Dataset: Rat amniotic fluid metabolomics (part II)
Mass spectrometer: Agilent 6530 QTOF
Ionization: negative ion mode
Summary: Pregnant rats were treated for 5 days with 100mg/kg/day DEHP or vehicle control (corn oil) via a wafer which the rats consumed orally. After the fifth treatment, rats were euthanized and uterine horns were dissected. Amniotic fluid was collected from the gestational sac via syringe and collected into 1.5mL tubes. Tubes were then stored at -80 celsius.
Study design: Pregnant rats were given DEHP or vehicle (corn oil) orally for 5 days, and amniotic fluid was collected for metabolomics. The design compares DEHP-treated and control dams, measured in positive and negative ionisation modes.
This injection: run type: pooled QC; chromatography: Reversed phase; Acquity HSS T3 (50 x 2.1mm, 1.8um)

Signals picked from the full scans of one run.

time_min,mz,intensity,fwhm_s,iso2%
22.83,805.659,5.3e3,3,18
22.84,374.132,2.2e4,3,-
22.84,376.133,8.4e3,3,-
22.84,391.208,8.1e3,3,-
22.84,329.249,5.8e4,3,3
22.84,384.161,6.4e3,5,-
22.84,397.235,5.6e3,3,-
22.85,453.178,7.2e3,6,-
22.85,613.399,6.4e3,5,44
22.86,601.522,2.5e4,6,15
22.86,403.164,9.9e3,6,40
22.86,393.135,9.0e3,6,61
22.86,428.187,6.8e3,6,-
22.88,391.289,9.6e4,12,-
22.88,305.249,3.7e4,3,-
22.90,355.264,1.2e4,3,-
22.91,281.249,2.9e5,3,-
22.91,627.539,2.1e4,4,17
22.91,349.236,2.1e4,3,6
22.91,327.253,1.0e4,3,-
22.91,381.174,1.0e4,3,-
22.91,411.204,9.7e3,3,-
22.91,429.181,8.2e3,4,45
22.91,419.153,7.7e3,3,67
22.91,454.202,6.2e3,4,-
22.91,339.208,6.2e3,3,-
22.91,479.195,5.9e3,5,-
22.91,417.223,5.6e3,2,-
22.91,665.432,5.1e3,3,39
22.91,317.226,5.1e3,3,37
22.92,393.288,1.1e4,11,-
22.93,381.260,4.6e4,21,36
22.94,331.265,1.1e5,3,3
22.94,399.250,8.3e3,2,-
22.94,615.536,5.1e3,3,21
22.95,269.248,3.0e4,6,-
23.01,307.264,1.7e4,3,-
23.07,357.280,2.9e4,3,4
23.14,333.279,9.0e3,3,5
23.17,329.269,1.6e4,4,-
23.17,481.209,7.4e3,5,9
23.17,412.191,7.2e3,5,-
23.18,283.265,3.5e5,4,2
23.18,351.252,2.6e4,4,-
23.18,383.189,2.6e4,3,12
23.18,413.219,1.5e4,4,7
23.18,402.163,1.2e4,4,-
23.18,651.482,9.0e3,4,-
23.18,589.517,7.9e3,3,9
23.18,419.239,7.9e3,4,-
23.18,650.458,6.2e3,3,-
23.18,319.240,5.9e3,4,47
23.18,719.475,5.3e3,3,-
23.19,694.484,8.7e3,4,21
23.19,341.223,8.3e3,4,36
23.19,669.460,7.7e3,4,43
23.19,411.139,5.5e3,5,-
23.19,659.433,5.3e3,4,80
23.19,431.195,1.1e4,5,43
23.19,456.219,9.8e3,5,12
23.19,423.165,7.7e3,5,-
23.24,130.944,1.5e5,48,5
23.24,100.934,1.1e5,48,4
23.24,283.109,1.8e4,3,-
23.24,372.303,1.5e4,4,35
23.24,134.893,9.8e3,49,-
23.24,128.949,7.4e3,60,-
23.24,163.897,6.3e3,4,-
23.24,98.939,5.8e3,16,-
23.24,119.908,5.5e3,4,-
23.24,173.927,5.3e3,7,-
23.26,359.295,1.1e4,3,5
23.26,311.294,5.4e3,3,-
23.26,309.280,5.3e3,4,-
23.39,861.551,8.7e3,44,-
23.59,311.295,6.6e3,3,-
23.60,719.535,6.0e3,4,16
23.66,337.312,1.4e4,3,4
23.70,745.551,1.8e4,4,13
23.82,446.378,6.4e3,4,-
23.87,734.534,1.7e4,4,46
23.87,744.563,1.5e4,3,14
23.88,830.510,1.1e4,4,25
24.01,146.924,5.6e3,68,-
24.02,877.525,8.1e3,4,16
24.03,747.568,1.3e5,4,10
24.03,815.554,2.0e4,4,14
24.03,737.539,1.9e4,5,41
24.03,883.540,5.6e3,5,-
24.03,491.359,5.1e3,9,17
24.03,945.512,5.1e3,5,17
24.05,746.578,7.1e3,3,-
24.05,736.550,5.8e3,4,-
24.10,750.530,2.6e4,4,13
24.16,773.582,6.0e3,5,15
24.17,134.890,5.6e3,9,-
24.22,776.545,3.4e4,6,11
24.22,777.547,1.6e4,5,6
24.22,844.532,5.8e3,7,-
24.24,766.517,5.1e3,7,46
24.25,749.582,2.0e4,4,-
24.28,850.561,1.4e4,4,18
24.33,738.508,6.3e3,4,-
24.34,217.952,1.4e4,23,-
24.35,826.561,7.3e4,4,13
24.35,894.547,1.3e4,4,17
24.35,816.531,8.6e3,4,48
24.37,772.594,8.6e3,4,16
24.37,762.565,6.8e3,4,72
24.38,572.482,6.0e4,4,38
24.38,582.510,4.3e4,4,8
24.38,668.456,6.0e3,4,18
24.40,802.561,4.3e4,5,13
24.40,255.233,9.0e3,59,-
24.40,870.548,8.4e3,5,14
24.40,792.532,6.2e3,5,44
24.46,764.525,7.9e3,3,19
24.47,852.577,1.5e4,4,17
24.53,746.513,1.7e4,4,16
24.53,509.377,6.3e3,4,38
24.53,828.575,6.0e3,9,-
24.59,775.597,2.3e4,4,12
24.59,843.584,6.1e3,4,16
24.60,765.572,8.6e3,4,42
24.60,98.939,7.0e3,6,-
24.60,100.934,1.3e5,6,-
24.60,421.227,1.2e5,4,7
24.60,325.184,3.0e4,4,7
24.60,485.273,2.4e4,3,-
24.60,722.512,2.4e4,3,12
24.60,574.497,2.3e4,3,35
24.60,514.276,2.1e4,4,14
24.60,486.278,1.6e4,4,8
24.60,504.248,9.0e3,4,43
24.60,584.526,9.0e3,3,-
24.60,128.949,8.6e3,5,-
24.60,764.576,7.5e3,3,-
24.60,530.270,6.4e3,4,29
24.60,857.519,6.1e3,21,28
24.60,293.179,5.3e3,3,-
24.61,130.944,1.7e5,5,4
24.61,896.565,6.9e3,4,70
24.62,134.894,1.6e4,6,-
24.62,556.218,1.2e4,6,65
24.63,546.191,8.0e3,6,97
24.66,772.529,8.2e3,5,-
24.67,846.547,1.1e4,5,15
24.68,778.561,4.9e4,5,13
24.69,768.534,5.9e3,6,52
24.75,748.530,1.1e4,5,12
24.80,367.358,6.6e3,4,-
24.81,804.577,7.5e4,6,14
24.81,872.564,1.5e4,6,15
24.81,217.952,1.4e4,30,7
24.81,794.547,9.2e3,6,45
24.81,934.536,5.4e3,6,20
24.84,129.936,5.5e3,114,-
24.86,283.264,5.4e3,46,-
24.90,878.595,7.6e3,5,18
24.98,766.539,1.8e4,4,15
25.00,854.593,5.9e4,5,15
25.00,922.580,1.2e4,5,19
25.00,173.926,6.8e3,55,-
25.00,844.563,6.7e3,6,51
25.03,800.625,5.6e3,5,17
25.06,600.512,1.5e4,4,47
25.06,610.541,8.6e3,4,11
25.07,830.592,3.1e4,6,17
25.07,898.579,7.1e3,6,16
25.08,255.233,8.9e3,47,-
25.15,700.527,5.4e3,5,15
25.16,750.544,6.3e3,4,17
25.23,774.545,1.2e4,5,-
25.30,790.598,7.1e3,7,22
25.32,803.629,6.0e3,6,18
25.35,750.544,8.4e3,5,18
25.45,806.592,1.0e4,6,17
25.63,832.608,1.3e4,7,18
25.63,173.930,5.2e3,5,-
25.70,855.660,1.5e4,6,20
25.95,102.937,5.3e3,155,-
26.05,940.620,5.1e3,6,30
26.07,940.615,5.7e3,6,27
26.21,200.858,5.9e3,40,-
26.22,230.870,5.3e3,41,-
26.35,831.659,1.1e4,7,19
26.47,925.662,5.6e3,7,19
26.49,857.675,2.2e4,8,17
26.51,776.550,7.7e3,6,23
27.38,284.879,5.1e3,150,-
27.53,778.567,9.3e3,7,23
27.79,859.691,8.5e3,10,-
29.23,780.582,1.0e4,9,21
29.25,684.607,5.2e3,9,47
